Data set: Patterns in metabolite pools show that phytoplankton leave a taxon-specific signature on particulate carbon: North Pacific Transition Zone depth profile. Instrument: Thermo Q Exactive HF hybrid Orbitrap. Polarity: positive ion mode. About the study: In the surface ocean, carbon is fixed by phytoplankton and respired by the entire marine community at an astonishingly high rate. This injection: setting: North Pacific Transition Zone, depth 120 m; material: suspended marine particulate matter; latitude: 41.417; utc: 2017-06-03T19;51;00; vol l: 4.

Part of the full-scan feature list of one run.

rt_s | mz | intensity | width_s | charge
36 | 152.071 | 4.8e4 | 12 | -
36 | 203.129 | 3.3e4 | 13 | -
36 | 136.062 | 3.2e4 | 9 | -
37 | 156.138 | 3.7e4 | 26 | -
39 | 62.982 | 3.1e4 | 11 | -
40 | 218.129 | 3.8e4 | 55 | -
40 | 445.666 | 3.6e4 | 8 | -
40 | 326.925 | 3.6e4 | 11 | -
40 | 108.056 | 3.2e4 | 48 | -
40 | 356.937 | 4.1e4 | 29 | -
40 | 126.055 | 3.4e4 | 30 | -
41 | 235.081 | 1.0e5 | 295 | -
41 | 313.044 | 5.5e4 | 96 | -
41 | 183.113 | 3.6e4 | 19 | -
41 | 283.165 | 3.1e4 | 36 | -
42 | 356.279 | 7.0e4 | 118 | -
42 | 167.101 | 3.9e4 | 17 | -
42 | 186.222 | 3.2e4 | 8 | -
42 | 162.066 | 3.0e4 | 9 | -
43 | 323.175 | 3.4e4 | 25 | -
43 | 133.076 | 3.2e4 | 58 | -
44 | 89.080 | 3.2e4 | 38 | -
46 | 147.055 | 3.4e4 | 57 | -
46 | 184.108 | 3.4e4 | 34 | -
47 | 281.888 | 5.0e4 | 101 | -
47 | 144.077 | 4.1e4 | 23 | -
47 | 212.033 | 3.8e4 | 77 | -
47 | 165.139 | 3.3e4 | 13 | -
47 | 226.107 | 3.2e4 | 10 | -
47 | 243.593 | 3.2e4 | 10 | -
47 | 318.170 | 3.0e4 | 21 | -
48 | 329.125 | 3.9e4 | 26 | -
48 | 353.352 | 3.4e4 | 48 | -
48 | 259.255 | 3.2e4 | 38 | -
48 | 220.133 | 3.0e4 | 11 | -
48 | 89.035 | 3.0e4 | 17 | -
49 | 214.126 | 3.5e4 | 33 | -
49 | 211.300 | 3.3e4 | 36 | -
49 | 330.264 | 3.3e4 | 20 | -
49 | 421.233 | 3.0e4 | 27 | -
50 | 111.075 | 3.0e4 | 41 | -
50 | 447.161 | 3.0e4 | 5 | -
50 | 149.107 | 3.0e4 | 13 | -
51 | 124.041 | 1.5e5 | 13 | -
51 | 196.144 | 5.1e4 | 109 | -
51 | 536.165 | 3.9e4 | 19 | -
51 | 192.138 | 3.8e4 | 77 | -
52 | 195.124 | 6.8e4 | 81 | -
52 | 434.669 | 3.4e4 | 20 | -
52 | 203.129 | 3.4e4 | 40 | -
53 | 149.060 | 3.2e4 | 18 | -
54 | 242.223 | 8.8e4 | 63 | -
54 | 339.622 | 6.2e4 | 55 | -
54 | 316.284 | 3.5e4 | 35 | -
54 | 62.982 | 3.0e4 | 26 | -
55 | 241.004 | 3.4e4 | 16 | -
56 | 145.097 | 3.9e4 | 82 | -
57 | 236.910 | 3.5e4 | 61 | -
57 | 154.086 | 3.3e4 | 35 | -
57 | 198.112 | 3.0e4 | 5 | -
57 | 326.925 | 3.0e4 | 14 | -
57 | 400.973 | 3.0e4 | 16 | -
58 | 176.093 | 3.6e4 | 48 | -
59 | 275.143 | 4.3e4 | 116 | -
59 | 228.069 | 3.3e4 | 17 | -
60 | 446.169 | 7.2e4 | 124 | -
60 | 236.073 | 7.0e4 | 293 | -
60 | 336.326 | 5.4e4 | 130 | -
60 | 108.056 | 4.0e4 | 51 | -
60 | 551.209 | 3.4e4 | 9 | -
60 | 206.129 | 3.4e4 | 37 | -
60 | 208.119 | 3.2e4 | 13 | -
60 | 140.107 | 3.1e4 | 24 | -
61 | 174.103 | 4.4e4 | 117 | -
61 | 243.593 | 3.3e4 | 6 | -
61 | 210.124 | 3.3e4 | 6 | -
61 | 274.274 | 4.3e4 | 74 | -
61 | 73.532 | 3.4e4 | 20 | -
62 | 285.030 | 7.6e4 | 99 | -
62 | 284.295 | 3.9e4 | 37 | -
62 | 226.108 | 3.4e4 | 13 | -
62 | 399.394 | 3.0e4 | 8 | -
65 | 447.161 | 3.4e4 | 19 | -
65 | 110.080 | 3.3e4 | 37 | -
66 | 126.055 | 3.8e4 | 36 | -
67 | 339.920 | 5.3e4 | 69 | -
67 | 353.352 | 3.5e4 | 39 | -
68 | 434.669 | 4.7e4 | 43 | -
68 | 227.547 | 3.3e4 | 14 | -
68 | 230.118 | 3.2e4 | 27 | -
69 | 147.977 | 3.7e4 | 80 | -
69 | 165.139 | 3.0e4 | 22 | -
70 | 445.666 | 3.2e4 | 7 | -
70 | 240.124 | 3.1e4 | 10 | -
70 | 328.202 | 3.0e4 | 13 | -
71 | 492.323 | 3.3e4 | 20 | -
72 | 177.055 | 4.1e4 | 87 | -
72 | 198.112 | 3.0e4 | 11 | -
72 | 112.059 | 3.0e4 | 20 | -
72 | 311.020 | 4.7e4 | 93 | -
72 | 279.019 | 4.2e4 | 78 | -
72 | 467.134 | 3.8e4 | 47 | -
72 | 111.075 | 3.1e4 | 5 | -
72 | 167.101 | 3.1e4 | 13 | -
72 | 142.052 | 3.0e4 | 29 | -
73 | 166.082 | 3.8e4 | 26 | -
74 | 313.996 | 6.0e4 | 99 | -
75 | 151.035 | 4.0e4 | 95 | -
76 | 382.201 | 3.0e4 | 16 | -
77 | 461.139 | 3.3e4 | 9 | -
78 | 356.938 | 4.7e4 | 87 | -
78 | 166.109 | 3.5e4 | 6 | -
78 | 189.002 | 3.3e4 | 45 | -
79 | 550.709 | 6.1e4 | 111 | 1
79 | 93.045 | 3.4e4 | 34 | -
80 | 143.067 | 5.2e4 | 69 | -
80 | 326.925 | 3.4e4 | 9 | -
80 | 201.113 | 3.4e4 | 15 | -
80 | 223.096 | 3.1e4 | 12 | -
81 | 132.965 | 5.0e4 | 102 | -
81 | 91.095 | 4.7e4 | 116 | -
81 | 113.084 | 3.2e4 | 31 | -
82 | 97.992 | 3.3e4 | 21 | -
82 | 208.108 | 3.9e4 | 64 | -
82 | 71.061 | 3.5e4 | 33 | -
82 | 283.165 | 3.3e4 | 16 | -
83 | 416.987 | 4.1e4 | 78 | -
83 | 106.053 | 3.8e4 | 66 | -
83 | 169.108 | 3.5e4 | 53 | -
83 | 184.108 | 3.0e4 | 26 | -
85 | 329.125 | 3.5e4 | 20 | -
85 | 323.175 | 3.3e4 | 14 | -
86 | 100.059 | 4.5e4 | 127 | -
86 | 226.180 | 3.2e4 | 25 | -
86 | 115.123 | 3.0e4 | 5 | -
89 | 373.093 | 1.8e5 | 85 | -
89 | 261.160 | 4.6e4 | 51 | -
89 | 244.263 | 4.4e4 | 93 | -
89 | 152.071 | 3.9e4 | 58 | -
89 | 176.093 | 3.8e4 | 7 | -
89 | 435.167 | 3.3e4 | 26 | -
89 | 406.222 | 3.0e4 | 10 | -
89 | 188.128 | 3.0e4 | 20 | -
90 | 182.093 | 5.4e4 | 103 | -
90 | 425.178 | 5.4e4 | 122 | -
90 | 284.295 | 3.7e4 | 22 | -
90 | 259.255 | 3.5e4 | 39 | -
90 | 225.123 | 3.2e4 | 7 | -
90 | 241.003 | 3.2e4 | 28 | -
90 | 166.083 | 3.2e4 | 11 | -
90 | 148.039 | 3.0e4 | 26 | -
91 | 206.129 | 4.6e4 | 5 | -
91 | 131.162 | 3.5e4 | 90 | -
91 | 166.109 | 3.5e4 | 12 | -
91 | 382.200 | 3.5e4 | 11 | -
91 | 226.108 | 3.3e4 | 11 | -
91 | 539.712 | 3.2e4 | 34 | -
91 | 447.161 | 3.1e4 | 15 | -
92 | 554.176 | 1.2e5 | 5 | -
92 | 702.213 | 6.7e4 | 5 | -
92 | 373.962 | 6.4e4 | 90 | -
92 | 776.232 | 4.8e4 | 4 | -
92 | 198.112 | 3.0e4 | 19 | -
93 | 628.195 | 8.6e4 | 5 | -
93 | 480.157 | 7.6e4 | 5 | -
93 | 463.130 | 5.0e4 | 4 | -
93 | 371.101 | 4.8e4 | 4 | -
93 | 297.082 | 4.2e4 | 5 | -
93 | 156.138 | 3.4e4 | 35 | -
93 | 160.087 | 3.3e4 | 6 | -
93 | 139.988 | 3.1e4 | 9 | -
93 | 73.077 | 9.4e4 | 4 | -
93 | 244.119 | 3.8e4 | 99 | -
93 | 183.113 | 3.0e4 | 6 | -
94 | 223.063 | 7.7e4 | 5 | -
94 | 389.112 | 7.3e4 | 6 | -
94 | 279.159 | 5.4e4 | 43 | -
94 | 169.086 | 5.4e4 | 8 | -
94 | 210.112 | 3.9e4 | 94 | -
94 | 161.082 | 3.6e4 | 37 | -
94 | 152.118 | 3.3e4 | 29 | -
94 | 318.170 | 3.0e4 | 15 | -
95 | 357.280 | 8.0e4 | 6 | -
95 | 415.285 | 6.0e4 | 6 | -
95 | 320.227 | 5.5e4 | 11 | -
95 | 299.161 | 4.4e4 | 37 | -
95 | 158.081 | 3.9e4 | 95 | -
95 | 73.065 | 3.5e4 | 5 | -
95 | 323.175 | 3.4e4 | 12 | -
95 | 399.394 | 3.0e4 | 16 | -
95 | 129.139 | 3.0e4 | 8 | -
96 | 304.176 | 4.7e4 | 18 | -
96 | 354.232 | 4.0e4 | 6 | -
97 | 399.290 | 4.6e4 | 7 | -
98 | 415.211 | 5.2e4 | 7 | -
98 | 253.180 | 5.1e4 | 5 | -
98 | 346.222 | 4.6e4 | 5 | -
98 | 304.232 | 4.5e4 | 15 | -
98 | 272.150 | 3.2e4 | 27 | -
99 | 417.301 | 8.3e4 | 11 | -
99 | 404.206 | 7.8e4 | 6 | -
99 | 130.134 | 5.7e4 | 82 | -
99 | 432.238 | 5.6e4 | 10 | -
99 | 177.055 | 5.3e4 | 11 | -
99 | 265.104 | 4.5e4 | 5 | -
99 | 327.008 | 3.8e4 | 4 | -
99 | 203.129 | 3.4e4 | 6 | -
99 | 283.166 | 3.2e4 | 6 | -
100 | 389.269 | 7.3e4 | 10 | -
100 | 270.084 | 6.7e4 | 5 | -
100 | 249.149 | 4.7e4 | 5 | -
100 | 161.096 | 4.7e4 | 130 | -
100 | 218.129 | 4.2e4 | 33 | -
100 | 117.070 | 3.6e4 | 11 | -
100 | 147.055 | 3.3e4 | 36 | -
100 | 168.088 | 3.3e4 | 6 | -
101 | 401.306 | 8.7e4 | 10 | -
101 | 249.185 | 6.6e4 | 26 | -
101 | 116.053 | 6.6e4 | 6 | -
101 | 255.159 | 6.2e4 | 8 | -
101 | 222.149 | 5.6e4 | 129 | -
101 | 433.296 | 4.7e4 | 9 | -
101 | 233.132 | 4.0e4 | 4 | -
101 | 101.060 | 3.9e4 | 8 | -
101 | 387.180 | 3.8e4 | 5 | -
101 | 144.077 | 3.6e4 | 52 | -
101 | 400.973 | 3.6e4 | 19 | -
101 | 71.061 | 3.3e4 | 11 | -
101 | 264.171 | 3.2e4 | 7 | -
101 | 181.122 | 3.0e4 | 5 | -
102 | 163.075 | 1.3e5 | 7 | -
102 | 239.128 | 1.2e5 | 5 | -
102 | 158.154 | 9.6e4 | 7 | -
102 | 98.985 | 8.3e4 | 5 | -
102 | 192.138 | 8.2e4 | 7 | -
102 | 373.275 | 6.5e4 | 14 | -
102 | 268.154 | 6.5e4 | 9 | -
102 | 272.185 | 6.4e4 | 5 | -
102 | 251.128 | 5.7e4 | 13 | -
102 | 140.011 | 4.9e4 | 5 | -
102 | 316.321 | 4.7e4 | 12 | -
102 | 438.269 | 4.7e4 | 5 | -
102 | 251.985 | 4.6e4 | 70 | -
102 | 134.118 | 4.4e4 | 127 | -
102 | 95.050 | 4.4e4 | 9 | -
102 | 331.201 | 3.6e4 | 105 | -
103 | 228.196 | 1.6e5 | 17 | -
103 | 316.212 | 8.0e4 | 6 | -
103 | 338.237 | 7.6e4 | 11 | -
103 | 315.043 | 4.4e4 | 102 | -
103 | 214.180 | 9.1e4 | 8 | -
103 | 88.022 | 5.1e4 | 10 | -
103 | 186.222 | 3.0e4 | 16 | -
104 | 173.081 | 1.3e5 | 6 | -
104 | 113.060 | 1.1e5 | 6 | -
104 | 207.159 | 7.2e4 | 5 | -
104 | 435.311 | 6.3e4 | 7 | -
104 | 111.044 | 4.7e4 | 4 | -
104 | 135.081 | 4.4e4 | 5 | -
104 | 329.125 | 3.6e4 | 21 | -
104 | 139.075 | 3.5e4 | 12 | -
104 | 147.977 | 3.4e4 | 8 | -
105 | 272.169 | 1.7e5 | 6 | -
105 | 356.227 | 1.6e5 | 9 | 1
105 | 211.097 | 1.2e5 | 5 | -
105 | 200.164 | 1.1e5 | 7 | -
105 | 105.034 | 7.1e4 | 11 | -
105 | 223.096 | 6.9e4 | 5 | -
105 | 205.122 | 6.6e4 | 8 | -
105 | 190.050 | 5.9e4 | 24 | -
105 | 221.129 | 5.1e4 | 57 | -
105 | 223.133 | 4.3e4 | 11 | -
105 | 180.159 | 4.2e4 | 5 | -
105 | 272.150 | 3.1e4 | 4 | -
106 | 251.185 | 2.1e5 | 6 | -
106 | 163.133 | 1.3e5 | 6 | -
106 | 274.274 | 5.7e4 | 31 | -
106 | 243.160 | 4.4e4 | 5 | -
106 | 163.112 | 4.0e4 | 5 | -
106 | 227.540 | 3.3e4 | 61 | -
107 | 220.133 | 7.0e4 | 6 | -
107 | 169.122 | 5.2e4 | 17 | -
107 | 657.255 | 5.1e4 | 107 | -
107 | 191.107 | 4.4e4 | 5 | -
107 | 359.254 | 4.0e4 | 5 | -
107 | 131.162 | 3.2e4 | 5 | -
107 | 115.123 | 3.2e4 | 8 | -
108 | 360.238 | 8.8e4 | 9 | -
108 | 148.106 | 6.2e4 | 8 | -
108 | 245.159 | 5.4e4 | 6 | -
108 | 191.129 | 5.1e4 | 63 | -
108 | 246.170 | 4.1e4 | 12 | -
108 | 267.170 | 3.3e4 | 11 | -
109 | 158.075 | 1.0e5 | 5 | -
109 | 141.113 | 9.3e4 | 4 | -
109 | 186.149 | 8.3e4 | 11 | -
109 | 167.118 | 5.7e4 | 66 | -
109 | 261.023 | 5.5e4 | 4 | -
109 | 119.086 | 4.9e4 | 14 | -
109 | 166.117 | 3.5e4 | 72 | -
110 | 183.102 | 1.5e5 | 7 | -
110 | 149.117 | 7.6e4 | 6 | -
110 | 73.065 | 7.0e4 | 10 | -
110 | 419.316 | 6.5e4 | 8 | -
110 | 322.242 | 5.7e4 | 18 | -
110 | 458.883 | 5.4e4 | 97 | -
110 | 197.117 | 4.2e4 | 6 | -
110 | 418.176 | 4.0e4 | 5 | -
110 | 123.117 | 4.0e4 | 11 | -
110 | 140.107 | 3.4e4 | 4 | -
110 | 314.160 | 3.3e4 | 8 | -
110 | 71.061 | 3.2e4 | 8 | -
111 | 179.128 | 1.0e5 | 5 | -
111 | 196.154 | 9.7e4 | 4 | -
111 | 216.196 | 9.7e4 | 5 | -
111 | 520.333 | 7.8e4 | 5 | -
111 | 229.144 | 6.2e4 | 16 | -
111 | 137.096 | 5.5e4 | 14 | -
111 | 150.091 | 4.9e4 | 120 | -
111 | 262.165 | 4.7e4 | 9 | -
111 | 126.086 | 3.6e4 | 5 | -
111 | 111.081 | 3.6e4 | 21 | -
112 | 476.307 | 1.5e5 | 5 | -
112 | 162.091 | 6.9e4 | 13 | -
112 | 181.122 | 4.4e4 | 5 | -
112 | 206.129 | 3.9e4 | 18 | -
112 | 244.133 | 3.9e4 | 106 | -
112 | 173.117 | 3.8e4 | 5 | -
112 | 201.113 | 3.3e4 | 24 | -
113 | 165.102 | 1.2e5 | 194 | -
113 | 141.091 | 6.1e4 | 11 | -
113 | 199.181 | 4.6e4 | 109 | -
113 | 234.912 | 4.0e4 | 100 | -
113 | 82.014 | 3.7e4 | 6 | -
113 | 178.035 | 1.7e5 | 5 | -
113 | 116.071 | 9.6e4 | 6 | -
113 | 178.108 | 6.8e4 | 5 | -
113 | 346.222 | 6.0e4 | 5 | -
113 | 117.091 | 5.5e4 | 6 | -
113 | 344.207 | 4.4e4 | 20 | -
114 | 243.207 | 6.6e4 | 80 | -
114 | 371.227 | 5.0e4 | 4 | -
114 | 235.144 | 4.8e4 | 10 | -
114 | 244.154 | 3.6e4 | 8 | -
115 | 224.085 | 1.9e5 | 5 | -
115 | 162.037 | 1.8e5 | 5 | -
115 | 137.006 | 1.6e5 | 5 | -
115 | 158.118 | 1.1e5 | 9 | -
115 | 252.116 | 1.1e5 | 5 | -
115 | 182.139 | 8.9e4 | 5 | -
115 | 219.899 | 8.5e4 | 103 | -
115 | 152.128 | 7.7e4 | 4 | -
115 | 109.011 | 6.0e4 | 5 | -
115 | 169.086 | 3.8e4 | 12 | -
115 | 242.284 | 3.2e4 | 10 | -
116 | 193.027 | 6.1e4 | 5 | -
116 | 115.087 | 3.8e4 | 5 | -
116 | 434.669 | 3.6e4 | 6 | -
116 | 277.088 | 3.4e4 | 14 | -
117 | 327.201 | 1.5e5 | 5 | 1
117 | 335.147 | 1.4e5 | 6 | -
117 | 213.094 | 1.3e5 | 6 | -
117 | 262.144 | 8.2e4 | 18 | -
117 | 391.244 | 7.8e4 | 8 | -
117 | 156.138 | 4.1e4 | 26 | -
117 | 210.134 | 3.7e4 | 4 | -
117 | 193.002 | 3.3e4 | 11 | -
118 | 138.091 | 7.3e4 | 54 | -
118 | 121.101 | 4.5e4 | 13 | -
118 | 238.914 | 4.3e4 | 98 | -
118 | 301.176 | 3.9e4 | 130 | -
119 | 305.243 | 2.0e5 | 6 | -
119 | 198.185 | 1.2e5 | 6 | -
119 | 180.175 | 7.1e4 | 5 | -
119 | 215.128 | 6.8e4 | 9 | -
119 | 289.248 | 5.4e4 | 5 | -
119 | 283.165 | 5.3e4 | 33 | -
119 | 130.134 | 4.4e4 | 28 | -
119 | 332.186 | 4.2e4 | 126 | -
119 | 232.155 | 3.5e4 | 4 | -
119 | 400.973 | 3.1e4 | 19 | -
120 | 318.170 | 6.2e4 | 15 | -
120 | 100.051 | 4.0e4 | 7 | -
121 | 146.063 | 1.6e5 | 5 | -
121 | 204.123 | 1.1e5 | 7 | -
121 | 177.113 | 1.0e5 | 8 | -
121 | 125.096 | 6.6e4 | 12 | -
121 | 462.291 | 5.7e4 | 6 | -
121 | 421.200 | 5.0e4 | 129 | -
121 | 240.159 | 4.2e4 | 4 | -
121 | 194.093 | 4.1e4 | 12 | -
121 | 234.912 | 4.0e4 | 19 | -
121 | 251.985 | 3.5e4 | 14 | -
121 | 256.263 | 3.5e4 | 23 | -
121 | 110.080 | 3.0e4 | 8 | -
122 | 123.092 | 1.7e5 | 134 | -
122 | 143.107 | 1.3e5 | 6 | -
122 | 223.154 | 6.0e4 | 6 | -
122 | 354.051 | 4.2e4 | 20 | -
122 | 218.129 | 4.0e4 | 15 | -
